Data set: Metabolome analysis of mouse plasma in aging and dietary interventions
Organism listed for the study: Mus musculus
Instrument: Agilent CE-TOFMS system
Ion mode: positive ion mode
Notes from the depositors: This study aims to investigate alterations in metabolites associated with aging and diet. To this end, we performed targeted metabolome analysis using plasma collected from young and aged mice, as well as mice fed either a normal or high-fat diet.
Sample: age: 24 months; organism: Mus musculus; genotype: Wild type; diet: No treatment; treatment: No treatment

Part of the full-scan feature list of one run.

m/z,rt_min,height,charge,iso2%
197.229,1.83,2.5e3,-,-
65.827,1.86,1.2e4,-,-
151.095,1.86,3.6e3,-,-
425.219,1.90,6.6e3,-,-
425.213,1.93,6.3e3,-,-
67.191,1.93,3.0e3,-,-
385.291,1.95,2.5e3,-,-
151.091,1.96,3.7e3,-,-
135.002,1.96,3.6e3,-,-
65.991,1.98,8.7e3,-,-
311.260,1.98,4.0e3,-,-
425.219,1.99,7.0e3,-,-
66.159,2.01,1.3e4,-,-
165.003,2.03,2.7e3,-,-
66.230,2.06,8.2e3,-,-
151.096,2.08,3.8e3,-,-
83.149,2.08,3.0e3,-,-
65.911,2.09,9.9e3,-,-
425.212,2.11,6.3e3,-,-
65.864,2.15,1.1e4,-,-
425.219,2.17,6.7e3,-,-
64.018,2.19,4.3e3,-,-
297.239,2.20,2.5e3,-,-
66.610,2.22,4.3e3,-,-
68.018,2.22,3.7e3,-,-
66.281,2.23,7.0e3,-,-
385.298,2.23,2.6e3,-,-
425.213,2.26,6.3e3,-,-
65.991,2.27,9.2e3,-,-
66.709,2.27,4.1e3,-,-
97.171,2.28,8.0e3,-,-
66.568,2.29,4.8e3,-,-
377.329,2.31,3.4e3,-,-
68.023,2.32,3.9e3,-,-
67.025,2.33,3.0e3,-,-
162.995,2.33,2.9e3,-,-
97.216,2.33,2.5e3,-,-
66.681,2.36,4.2e3,-,-
66.024,2.39,8.8e3,-,-
65.995,2.40,8.6e3,-,-
66.342,2.40,6.3e3,-,-
66.168,2.42,1.3e4,-,-
66.832,2.43,3.6e3,-,-
457.353,2.43,3.1e3,-,-
297.245,2.45,2.6e3,-,-
67.418,2.47,2.5e3,-,-
97.202,2.48,2.6e3,-,-
311.254,2.49,4.7e3,1,-
67.162,2.51,3.4e3,-,-
66.229,2.59,8.7e3,-,-
66.851,2.59,3.3e3,-,-
68.017,2.61,4.5e3,-,-
67.171,2.61,3.3e3,-,-
162.995,2.61,2.9e3,-,-
83.149,2.61,2.7e3,-,-
297.239,2.62,2.8e3,-,-
51.106,2.63,2.5e3,-,-
135.002,2.65,3.4e3,-,-
67.346,2.66,2.4e3,-,-
87.079,2.67,2.6e3,-,-
97.171,2.69,5.0e3,-,-
67.238,2.69,2.7e3,-,-
165.003,2.69,2.5e3,-,-
66.474,2.70,5.3e3,-,-
66.024,2.75,8.4e3,-,-
67.199,2.75,3.2e3,-,-
425.213,2.76,6.2e3,-,-
68.996,2.76,4.8e3,-,-
66.028,2.79,8.7e3,-,-
134.997,2.83,4.1e3,-,-
162.995,2.85,2.8e3,-,-
297.245,2.85,2.5e3,-,-
66.160,2.88,1.2e4,-,-
66.253,2.89,7.7e3,-,-
68.018,2.89,3.9e3,-,-
66.437,2.90,5.5e3,-,-
66.625,2.90,4.5e3,-,-
83.149,2.90,3.0e3,-,-
267.228,2.92,2.5e3,-,-
425.220,2.95,6.7e3,-,-
68.999,2.95,5.2e3,-,-
135.002,2.95,3.9e3,-,-
182.033,2.95,2.8e3,-,-
67.025,2.97,3.4e3,-,-
87.080,2.97,2.4e3,-,-
65.696,3.00,1.5e4,-,-
97.171,3.01,6.0e3,-,-
66.851,3.01,3.5e3,-,-
67.204,3.02,3.2e3,-,-
297.239,3.02,2.7e3,-,-
65.939,3.05,9.2e3,-,-
425.213,3.06,6.2e3,-,-
66.596,3.07,4.6e3,-,-
151.090,3.08,3.9e3,-,-
68.017,3.09,3.8e3,-,-
65.626,3.10,1.9e4,-,-
66.160,3.10,1.3e4,-,-
97.203,3.10,2.6e3,-,-
68.022,3.12,3.8e3,-,-
67.011,3.13,3.0e3,-,-
134.997,3.15,3.9e3,-,-
68.072,3.15,2.5e3,-,-
162.990,3.16,2.7e3,-,-
66.024,3.17,8.5e3,-,-
66.005,3.18,8.4e3,-,-
125.039,3.18,3.0e3,-,-
67.332,3.18,2.5e3,-,-
297.245,3.19,2.6e3,-,-
67.252,3.20,2.8e3,-,-
67.025,3.22,3.1e3,-,-
162.995,3.22,2.9e3,-,-
74.135,3.22,2.6e3,-,-
122.058,3.23,8.6e3,-,-
135.002,3.23,4.0e3,-,-
182.032,3.23,2.6e3,-,-
425.213,3.30,6.4e3,-,-
66.587,3.32,4.5e3,-,-
68.023,3.32,4.2e3,-,-
66.028,3.35,8.6e3,-,-
66.973,3.36,3.2e3,-,-
151.090,3.37,3.9e3,-,-
66.160,3.39,1.3e4,-,-
66.945,3.39,3.2e3,-,-
183.211,3.40,2.7e3,-,-
385.291,3.41,2.9e3,-,-
66.024,3.42,8.7e3,-,-
153.030,3.42,6.5e3,-,-
117.011,3.42,2.9e3,-,-
135.002,3.43,4.1e3,-,-
83.149,3.43,2.9e3,-,-
66.964,3.45,3.0e3,-,-
162.995,3.45,2.9e3,-,-
162.990,3.46,3.1e3,-,-
87.080,3.47,2.6e3,-,-
68.017,3.49,4.2e3,-,-
69.000,3.50,4.9e3,-,-
67.025,3.51,3.1e3,-,-
425.212,3.53,6.8e3,-,-
297.245,3.53,2.7e3,-,-
67.332,3.53,2.5e3,-,-
197.229,3.55,2.6e3,-,-
84.077,3.57,2.6e3,-,-
66.578,3.58,5.1e3,-,-
65.958,3.60,9.0e3,-,-
66.160,3.61,1.3e4,-,-
66.427,3.61,5.6e3,-,-
65.663,3.62,1.8e4,-,-
65.747,3.62,1.4e4,-,-
68.024,3.65,3.8e3,-,-
87.080,3.67,2.4e3,-,-
66.024,3.70,8.5e3,-,-
425.220,3.72,6.6e3,-,-
66.785,3.72,3.7e3,-,-
64.018,3.75,4.2e3,-,-
66.211,3.76,9.6e3,-,-
162.990,3.76,3.0e3,-,-
165.003,3.76,2.8e3,-,-
116.986,3.77,4.9e3,-,-
134.997,3.77,4.2e3,-,-
67.233,3.77,2.8e3,-,-
69.000,3.80,5.6e3,-,-
162.995,3.80,3.6e3,-,-
66.700,3.81,4.0e3,-,-
425.219,3.82,6.6e3,-,-
66.643,3.82,4.2e3,-,-
66.230,3.85,7.9e3,-,-
66.596,3.85,4.4e3,-,-
68.018,3.85,4.0e3,-,-
74.136,3.86,2.7e3,-,-
162.990,3.87,3.4e3,-,-
67.238,3.89,2.7e3,-,-
197.224,3.93,2.6e3,-,-
66.615,3.95,4.4e3,-,-
68.021,3.96,3.8e3,-,-
64.975,3.96,2.5e3,-,-
67.176,3.98,3.5e3,-,-
65.640,4.00,1.7e4,-,-
64.979,4.00,2.5e3,-,-
297.239,4.01,2.4e3,-,-
162.990,4.02,3.3e3,-,-
182.033,4.03,3.1e3,-,-
66.596,4.05,4.5e3,-,-
135.002,4.05,3.8e3,-,-
385.291,4.08,2.7e3,-,-
66.695,4.09,4.0e3,-,-
83.149,4.10,2.8e3,-,-
66.983,4.11,3.1e3,-,-
162.995,4.12,2.7e3,-,-
67.021,4.13,3.2e3,-,-
66.992,4.13,3.1e3,-,-
87.080,4.13,2.6e3,-,-
61.041,4.13,2.5e3,-,-
66.540,4.16,5.0e3,-,-
68.017,4.20,4.3e3,-,-
425.220,4.21,6.9e3,1,-
297.239,4.25,2.6e3,-,-
66.211,4.26,8.8e3,-,-
97.171,4.27,6.6e3,-,-
87.084,4.29,2.6e3,-,-
66.230,4.31,8.2e3,-,-
66.615,4.31,4.5e3,-,-
51.106,4.37,2.5e3,-,-
66.516,4.39,4.8e3,-,-
67.025,4.40,3.2e3,-,-
162.995,4.43,2.9e3,-,-
66.879,4.45,3.5e3,-,-
125.039,4.45,3.0e3,-,-
297.239,4.46,2.7e3,-,-
66.160,4.47,1.3e4,-,-
66.333,4.47,6.4e3,-,-
135.002,4.50,4.1e3,-,-
162.990,4.50,3.2e3,-,-
66.535,4.51,5.0e3,-,-
134.997,4.51,3.9e3,-,-
66.836,4.51,3.4e3,-,-
51.106,4.51,2.5e3,-,-
66.676,4.55,4.3e3,-,-
66.230,4.57,7.8e3,-,-
66.159,4.58,1.2e4,-,-
644.012,4.58,2.5e3,-,-
107.072,4.59,3.9e3,-,-
68.019,4.59,3.8e3,-,-
66.371,4.63,6.1e3,-,-
66.248,4.70,7.6e3,-,-
97.211,4.70,2.5e3,-,-
67.361,4.71,2.5e3,-,-
68.998,4.72,5.5e3,-,-
64.979,4.73,2.5e3,-,-
97.172,4.75,5.0e3,-,-
66.408,4.76,5.8e3,-,-
67.030,4.78,3.2e3,-,-
183.211,4.80,2.5e3,-,-
68.071,4.81,2.6e3,-,-
134.997,4.86,4.0e3,-,-
297.245,4.88,2.4e3,-,-
68.080,4.90,2.5e3,-,-
66.738,4.91,3.9e3,-,-
67.162,4.91,3.3e3,-,-
67.238,4.91,2.7e3,-,-
66.342,4.96,6.4e3,-,-
64.985,4.99,2.8e3,-,-
66.314,5.00,6.5e3,-,-
97.212,5.01,2.6e3,-,-
66.733,5.02,4.0e3,-,-
297.239,5.03,2.5e3,-,-
65.986,5.05,8.9e3,-,-
85.026,5.08,6.0e3,-,-
68.020,5.10,4.1e3,-,-
297.239,5.10,2.6e3,-,-
385.291,5.10,2.5e3,-,-
67.025,5.11,3.1e3,-,-
182.038,5.11,2.6e3,-,-
425.213,5.12,6.3e3,-,-
65.888,5.13,1.0e4,-,-
66.964,5.13,3.0e3,-,-
66.333,5.15,6.5e3,-,-
107.072,5.15,3.9e3,-,-
457.353,5.15,2.7e3,-,-
117.010,5.16,3.2e3,-,-
66.160,5.17,1.2e4,-,-
64.022,5.17,3.6e3,-,-
134.996,5.18,3.9e3,-,-
65.818,5.20,1.2e4,-,-
162.995,5.20,2.9e3,-,-
66.394,5.22,5.7e3,-,-
51.106,5.22,2.7e3,-,-
67.351,5.23,2.6e3,-,-
65.794,5.26,1.2e4,-,-
182.038,5.26,2.5e3,-,-
65.785,5.31,1.2e4,-,-
158.089,5.33,3.2e3,-,-
66.488,5.36,4.9e3,-,-
135.002,5.36,3.9e3,-,-
67.176,5.36,3.2e3,-,-
68.022,5.37,3.9e3,-,-
66.160,5.39,1.3e4,-,-
87.080,5.39,2.5e3,-,-
68.018,5.42,4.0e3,-,-
134.997,5.42,3.5e3,-,-
179.026,5.42,2.6e3,-,-
182.033,5.45,3.1e3,-,-
66.432,5.47,5.4e3,-,-
457.353,5.48,2.8e3,-,-
385.298,5.48,2.5e3,-,-
67.205,5.49,2.9e3,-,-
66.024,5.51,8.9e3,-,-
97.171,5.52,8.2e3,-,-
97.202,5.52,4.9e3,-,-
67.021,5.52,3.0e3,-,-
83.149,5.52,3.0e3,-,-
66.446,5.56,5.3e3,-,-
66.780,5.56,3.7e3,-,-
66.296,5.57,6.9e3,-,-
65.649,5.58,1.6e4,-,-
65.677,5.59,1.6e4,-,-
66.738,5.59,4.0e3,-,-
487.359,5.61,3.2e3,-,-
385.291,5.61,2.5e3,-,-
97.211,5.62,2.5e3,-,-
66.028,5.66,8.2e3,-,-
66.818,5.66,3.6e3,-,-
65.639,5.67,1.8e4,-,-
68.021,5.67,3.7e3,-,-
83.149,5.68,2.7e3,-,-
117.010,5.69,2.9e3,-,-
297.245,5.71,2.7e3,-,-
182.037,5.71,2.7e3,-,-
107.072,5.72,4.0e3,-,-
66.681,5.72,3.9e3,-,-
74.135,5.75,2.6e3,-,-
51.106,5.77,2.6e3,-,-
183.211,5.77,2.6e3,-,-
68.022,5.82,4.0e3,-,-
311.254,5.83,4.3e3,-,-
66.662,5.86,4.1e3,-,-
66.028,5.88,8.9e3,-,-
66.766,5.89,3.8e3,-,-
74.135,5.89,2.6e3,-,-
68.018,5.90,4.3e3,-,-
66.907,5.90,3.3e3,-,-
219.054,5.91,4.7e3,-,-
135.002,5.91,4.3e3,-,-
134.997,5.92,4.7e3,-,-
162.995,5.92,3.2e3,-,-
162.990,5.95,3.2e3,-,-
297.245,5.96,2.5e3,-,-
65.635,5.98,1.8e4,-,-
66.024,5.98,8.6e3,-,-
67.233,5.99,2.9e3,-,-
251.073,6.00,3.5e3,-,-
67.181,6.00,3.3e3,-,-
66.738,6.01,3.8e3,-,-
67.361,6.03,2.5e3,-,-
425.219,6.05,6.7e3,-,-
311.260,6.05,3.6e3,-,-
65.967,6.08,9.0e3,-,-
66.403,6.08,5.9e3,-,-
68.016,6.13,3.7e3,-,-
457.353,6.13,2.9e3,-,-
67.379,6.15,2.5e3,-,-
151.090,6.17,3.9e3,-,-
182.033,6.17,2.9e3,-,-
297.238,6.17,2.6e3,-,-
66.888,6.19,3.5e3,-,-
83.149,6.19,2.8e3,-,-
66.338,6.21,6.7e3,-,-
66.921,6.21,3.4e3,-,-
65.893,6.22,9.7e3,-,-
66.686,6.23,4.2e3,-,-
66.832,6.26,3.5e3,-,-
67.021,6.26,3.1e3,-,-
66.168,6.27,1.2e4,-,-
66.024,6.28,8.7e3,-,-
68.021,6.28,4.0e3,-,-
68.998,6.29,5.5e3,-,-
134.997,6.30,4.4e3,-,-
311.254,6.30,4.2e3,-,-
162.990,6.31,3.8e3,-,-
182.038,6.31,2.5e3,-,-
66.159,6.33,1.2e4,-,-
66.403,6.35,6.1e3,-,-
83.149,6.35,2.7e3,-,-
206.890,6.38,1.2e4,-,-
138.032,6.38,1.2e4,-,-
290.851,6.38,9.1e3,-,-
79.990,6.38,7.3e3,-,-
371.255,6.38,7.3e3,-,-
70.992,6.38,6.8e3,-,-
101.001,6.38,6.5e3,-,-
341.246,6.38,6.0e3,-,-
459.313,6.38,4.0e3,-,-
274.876,6.38,3.5e3,-,-
313.218,6.38,3.3e3,1,-
547.358,6.38,2.8e3,1,-
56.974,6.39,1.2e4,-,-
659.990,6.39,1.2e4,1,12
327.229,6.39,8.1e3,-,-
415.283,6.39,6.3e3,-,-
385.279,6.39,4.6e3,-,-
283.205,6.39,4.5e3,-,-
132.992,6.39,3.9e3,-,-
429.306,6.39,3.7e3,-,-
269.191,6.39,3.6e3,-,-
503.338,6.39,3.4e3,1,-
401.271,6.39,2.9e3,1,-
473.332,6.39,2.7e3,1,-
441.190,6.40,9.6e3,1,14
297.228,6.40,3.2e3,-,-
106.949,6.41,1.1e4,-,-
124.923,6.41,5.7e3,-,-
190.912,6.41,4.5e3,-,-
357.240,6.41,3.6e3,-,-
175.055,6.42,4.6e3,-,-
66.394,6.45,5.5e3,-,-
67.313,6.47,2.4e3,-,-
66.024,6.50,8.1e3,-,-
66.028,6.51,8.2e3,-,-
66.907,6.51,3.4e3,-,-
162.990,6.53,2.5e3,-,-
68.023,6.56,4.0e3,-,-
